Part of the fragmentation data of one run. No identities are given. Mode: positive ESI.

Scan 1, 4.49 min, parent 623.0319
strong (>30%): 540.004 623.031 477.984 558.014
medium (5-30%): 393.963 475.989 455.982 413.970 415.965 331.944 351.952 541.004 289.931 457.978 291.926 269.923 353.945 287.935

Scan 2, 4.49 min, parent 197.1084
strong (>30%): 154.049 98.028 70.030 124.084
medium (5-30%): 169.111 197.108 72.046 153.040 98.944 132.933 155.056 125.040 100.045 130.972 141.118 116.956 123.066 166.996

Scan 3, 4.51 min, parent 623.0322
strong (>30%): 540.004 623.032 477.985 558.015
medium (5-30%): 393.964 475.990 455.983 413.970 331.944 415.966 351.951 541.007 289.930 457.979 269.922 290.914
weak (<5%): 287.935 353.946

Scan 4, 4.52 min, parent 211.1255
strong (>30%): 138.101 154.050 98.029 211.124 70.030 114.061 86.064
medium (5-30%): 183.128 148.988 155.128 130.974 99.033 153.043 72.010 92.991 95.055 166.100 69.034

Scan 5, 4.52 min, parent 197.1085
strong (>30%): 154.049 98.028 124.085 70.029
medium (5-30%): 197.108 169.111 153.041 98.945 72.045 150.949 132.931 141.112 148.991 116.957 124.992 83.981 149.079 130.973

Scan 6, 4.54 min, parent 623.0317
strong (>30%): 540.004 623.031 477.985 558.016
medium (5-30%): 393.963 475.990 455.982 413.970 415.966 331.943 351.951 541.006 289.930 457.977
weak (<5%): 353.947 290.915 395.958 333.939

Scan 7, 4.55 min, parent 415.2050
strong (>30%): 119.058
medium (5-30%): 135.054 120.060 107.056 91.022
weak (<5%): 133.038 117.042 103.024 108.059

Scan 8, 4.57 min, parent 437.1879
strong (>30%): 437.187
medium (5-30%): 397.172
weak (<5%): 303.107 398.177 415.180 375.191 130.974 110.041 416.187 120.051 148.989 304.113 399.174 70.030 136.050 226.135 129.074

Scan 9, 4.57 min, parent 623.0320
strong (>30%): 540.003 623.031 477.985 558.014
medium (5-30%): 393.963 475.989 455.982 413.970 415.966 331.943 541.004 351.950 289.930 457.978
weak (<5%): 329.947 353.947 290.914 291.926

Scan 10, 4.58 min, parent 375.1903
strong (>30%): 375.190 358.187 343.163
medium (5-30%): 359.190 211.060 344.166 319.125 179.031 302.121 360.187
weak (<5%): 154.992 195.062 212.063 287.097 345.164 320.128 138.996 315.129

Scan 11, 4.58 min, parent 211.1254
strong (>30%): 98.029 154.049 138.102 211.126 70.030
medium (5-30%): 183.127 72.009 114.061 92.988 153.043 86.064 155.128 111.997 194.098 99.034 110.031 127.061 140.120

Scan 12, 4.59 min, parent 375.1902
strong (>30%): 358.187 375.190 343.162
medium (5-30%): 359.190 211.060 344.165 319.124 179.031 302.121 195.063 360.186 154.992
weak (<5%): 287.097 345.163 212.063 194.057 138.996 320.128

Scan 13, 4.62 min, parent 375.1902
strong (>30%): 358.187 375.190 343.163
medium (5-30%): 359.191 344.166 211.060 319.125 179.030 302.123 360.188
weak (<5%): 345.163 154.992 195.065 212.064 130.974 138.996 287.097 315.127

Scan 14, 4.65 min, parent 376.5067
strong (>30%): 358.187 148.988 223.031 343.162 359.190
medium (5-30%): 211.060 130.975 318.228 167.001 120.052 319.130 344.160 212.061 302.117 211.124 360.181 345.163 112.963

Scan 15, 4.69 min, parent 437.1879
strong (>30%): 437.188
medium (5-30%): 303.109 130.975 110.042 70.030 84.047 148.988 226.137 217.115 136.051 326.198
weak (<5%): 120.051 129.076 229.141 209.070 259.078

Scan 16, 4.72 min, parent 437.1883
strong (>30%): 437.186
medium (5-30%): 129.076 229.135 303.110 136.052 120.053 130.975 70.030 148.987 226.140 110.041 102.024 103.025
weak (<5%): 211.123 245.111 371.199

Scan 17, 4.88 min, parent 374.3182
strong (>30%): 255.217
medium (5-30%): 256.219 130.975 223.029
weak (<5%): 148.989 257.223 112.961 166.997 333.158

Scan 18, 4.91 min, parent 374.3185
strong (>30%): 255.217
medium (5-30%): 130.974 148.987 256.219 223.030
weak (<5%): 120.049

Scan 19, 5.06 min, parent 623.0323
strong (>30%): 540.004 623.032 477.986 558.015
medium (5-30%): 393.963 475.989 455.982 413.969 415.967 331.943 351.950 289.930 541.007 457.980 269.923
weak (<5%): 290.914 353.945 395.959

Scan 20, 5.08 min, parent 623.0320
strong (>30%): 540.004 623.031 477.985 558.015
medium (5-30%): 393.964 475.989 455.982 413.970 415.966 331.943 351.951 541.006 289.930 457.977
weak (<5%): 287.934 290.915 353.947 395.959

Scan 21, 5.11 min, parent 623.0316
strong (>30%): 540.004 623.031 477.985 558.014
medium (5-30%): 475.989 393.962 455.982 413.970 331.943 415.965 289.930 351.950 541.004 395.959 457.979 125.965 269.922 353.946

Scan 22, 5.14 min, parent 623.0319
strong (>30%): 540.003 623.031 477.984 558.014
medium (5-30%): 393.963 475.990 455.982 331.942 413.971 415.966 351.950 541.006 289.930 457.977 353.947 269.923 291.925 373.956

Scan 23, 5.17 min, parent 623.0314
strong (>30%): 540.004 623.032 477.985 558.015
medium (5-30%): 475.990 393.963 455.982 413.970 331.943 415.967 351.950 541.008 289.930 269.923 457.979 353.947 287.934 373.956

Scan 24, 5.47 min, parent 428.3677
strong (>30%): 309.266
medium (5-30%): 310.269 428.369 311.282
weak (<5%): 148.994 237.091

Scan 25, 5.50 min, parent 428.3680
strong (>30%): 309.267
medium (5-30%): 310.271 311.283 83.053 130.978 84.047 373.215

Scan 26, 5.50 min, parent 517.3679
strong (>30%): 517.368
weak (<5%): 517.316

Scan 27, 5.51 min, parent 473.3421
strong (>30%): 473.337
medium (5-30%): 363.160 307.099 251.033

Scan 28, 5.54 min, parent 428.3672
strong (>30%): 309.267
medium (5-30%): 311.284 310.269 148.987 171.043 95.054

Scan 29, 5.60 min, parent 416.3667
strong (>30%): 297.267 283.251 298.268
medium (5-30%): 284.252
weak (<5%): 416.363 119.056

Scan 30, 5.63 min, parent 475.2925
strong (>30%): 251.031 307.098 363.162
medium (5-30%): 364.168 308.101 252.036
weak (<5%): 309.101 419.224 473.334 147.093

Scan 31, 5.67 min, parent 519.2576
strong (>30%): 519.258
medium (5-30%): 307.097 363.164 251.032
weak (<5%): 364.168 438.348 419.238

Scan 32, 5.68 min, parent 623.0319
strong (>30%): 540.003 623.031 477.985 558.015
medium (5-30%): 393.963 455.982 475.989 413.970 331.943 415.965 541.007 351.951 289.930 457.978 353.945 287.934
weak (<5%): 620.439 395.959

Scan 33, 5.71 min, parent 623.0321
strong (>30%): 540.003 623.031 477.986 558.015
medium (5-30%): 393.963 455.982 475.989 415.966 413.971 331.944 541.009 351.951 289.929 353.946 457.978 329.948
weak (<5%): 291.926 373.956

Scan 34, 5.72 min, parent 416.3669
strong (>30%): 311.282 132.075
medium (5-30%): 312.287 416.366 150.089 133.079 114.062
weak (<5%): 88.043 297.267 283.250 307.099 251.032 313.290

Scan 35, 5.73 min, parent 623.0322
strong (>30%): 540.003 623.031 477.985 558.015
medium (5-30%): 475.989 393.963 455.982 413.970 415.965 331.944 351.952 541.009 457.979 269.923 289.930 353.946 287.934
weak (<5%): 290.913

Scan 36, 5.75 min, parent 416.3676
strong (>30%): 311.282 132.075
medium (5-30%): 416.366 312.287 114.063 150.089 251.033 133.077
weak (<5%): 313.292 88.043 119.060 309.111

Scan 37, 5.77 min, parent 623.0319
strong (>30%): 540.004 623.031 477.984 558.015
medium (5-30%): 475.989 393.964 455.982 413.970 415.966 331.942 541.006 351.950 289.930 457.978 290.914 353.947 269.924
weak (<5%): 373.955

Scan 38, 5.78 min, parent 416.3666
strong (>30%): 311.284 132.076
medium (5-30%): 312.284 416.364 114.062 251.032 133.080 150.087 297.267
weak (<5%): 313.291 107.056 119.059 88.045 284.277

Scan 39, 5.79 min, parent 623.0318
strong (>30%): 540.003 623.031 477.985 558.013
medium (5-30%): 393.963 475.990 455.983 413.970 415.965 331.942 541.005 351.950 457.977 289.929 290.915 353.946
weak (<5%): 329.948 395.959

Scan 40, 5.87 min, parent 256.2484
strong (>30%): 256.247
medium (5-30%): 102.062 88.041
weak (<5%): 116.079 144.112 200.178

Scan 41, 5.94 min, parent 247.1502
strong (>30%): 124.059
medium (5-30%): 154.048 148.062 120.054 165.090 107.031
weak (<5%): 111.998 149.066

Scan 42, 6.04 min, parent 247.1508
strong (>30%): 124.060
medium (5-30%): 154.049 148.062 120.053 107.030 153.040 172.091 165.088 98.027
weak (<5%): 125.062

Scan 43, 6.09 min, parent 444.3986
strong (>30%): 311.282 325.299
medium (5-30%): 312.288 326.307 444.397
weak (<5%): 172.957 124.094

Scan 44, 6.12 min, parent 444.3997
strong (>30%): 311.283
medium (5-30%): 312.284 325.300 444.396
weak (<5%): 326.304 313.288

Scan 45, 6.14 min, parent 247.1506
strong (>30%): 124.060
medium (5-30%): 120.053 148.061 98.030 83.027 125.062 165.091 189.092 154.048
weak (<5%): 172.092

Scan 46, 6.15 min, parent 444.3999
strong (>30%): 311.283 312.286
medium (5-30%): 325.300 444.402
weak (<5%): 326.303

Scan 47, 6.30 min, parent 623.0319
strong (>30%): 540.004 623.032 477.984 558.014
medium (5-30%): 475.989 393.963 455.982 413.971 415.965 331.943 541.006 351.950 457.978 289.931 287.935 125.964 395.961
weak (<5%): 333.939

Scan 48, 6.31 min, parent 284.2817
strong (>30%): 284.282
medium (5-30%): 88.044 102.060
weak (<5%): 135.091 240.255 93.041 121.073 228.217

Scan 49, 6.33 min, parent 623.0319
strong (>30%): 540.004 623.032 477.985 558.014
medium (5-30%): 475.988 393.962 455.983 415.966 413.970 331.945 541.008 351.950 289.930 290.916 457.978 353.947 125.964
weak (<5%): 269.922

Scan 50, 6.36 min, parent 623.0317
strong (>30%): 540.005 623.032 477.986 558.015
medium (5-30%): 393.963 475.990 455.982 331.942 413.970 415.966 289.929 541.007 351.951 457.977 353.947 287.934 329.947
weak (<5%): 291.926

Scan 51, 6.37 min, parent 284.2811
strong (>30%): 284.282
medium (5-30%): 102.060 95.054 158.131

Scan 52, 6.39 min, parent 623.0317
strong (>30%): 540.004 623.031 477.985 558.014
medium (5-30%): 393.962 475.990 455.982 413.971 415.965 331.943 541.008 351.950 289.932 457.978 353.948 287.934
weak (<5%): 349.953 329.947

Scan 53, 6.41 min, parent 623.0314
strong (>30%): 540.004 623.031 477.985
medium (5-30%): 558.015 393.964 475.989 455.982 413.970 331.944 415.966 541.006 351.950 457.978 289.932 329.948 395.960 269.921 373.955

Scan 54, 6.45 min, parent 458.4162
strong (>30%): 339.315
medium (5-30%): 340.320 458.416 401.209
weak (<5%): 345.154 299.250 341.317

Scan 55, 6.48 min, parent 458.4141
strong (>30%): 339.315
medium (5-30%): 340.319 341.321 90.944
weak (<5%): 456.280 458.415 121.075

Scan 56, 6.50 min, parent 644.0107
strong (>30%): 283.249 284.252
medium (5-30%): 311.282 255.217 312.284 640.588 641.595
weak (<5%): 184.866

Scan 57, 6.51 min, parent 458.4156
strong (>30%): 339.314 340.318
medium (5-30%): 184.867 341.323 256.246 227.182
weak (<5%): 458.411 269.121

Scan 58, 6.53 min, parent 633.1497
strong (>30%): 633.148
weak (<5%): 631.489 311.280 200.931

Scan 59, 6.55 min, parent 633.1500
strong (>30%): 633.151
weak (<5%): 631.457 357.065 355.070 184.869 223.044 630.473 149.023 251.116 311.279 358.061 225.032

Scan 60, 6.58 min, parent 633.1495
strong (>30%): 633.150
medium (5-30%): 357.058
weak (<5%): 301.046 631.496 631.461 283.247 214.951 631.307 285.002 237.095 573.480 209.053 299.048 355.055

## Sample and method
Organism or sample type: Propionibacterium sp.
MS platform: impact HD
Sample: medium: TSB; extract: SPE HLB, 100% MeOH elution; setting: human skin isolate; material: culture extract of skin isolate
Title: Human Skin Microbiome Isolates
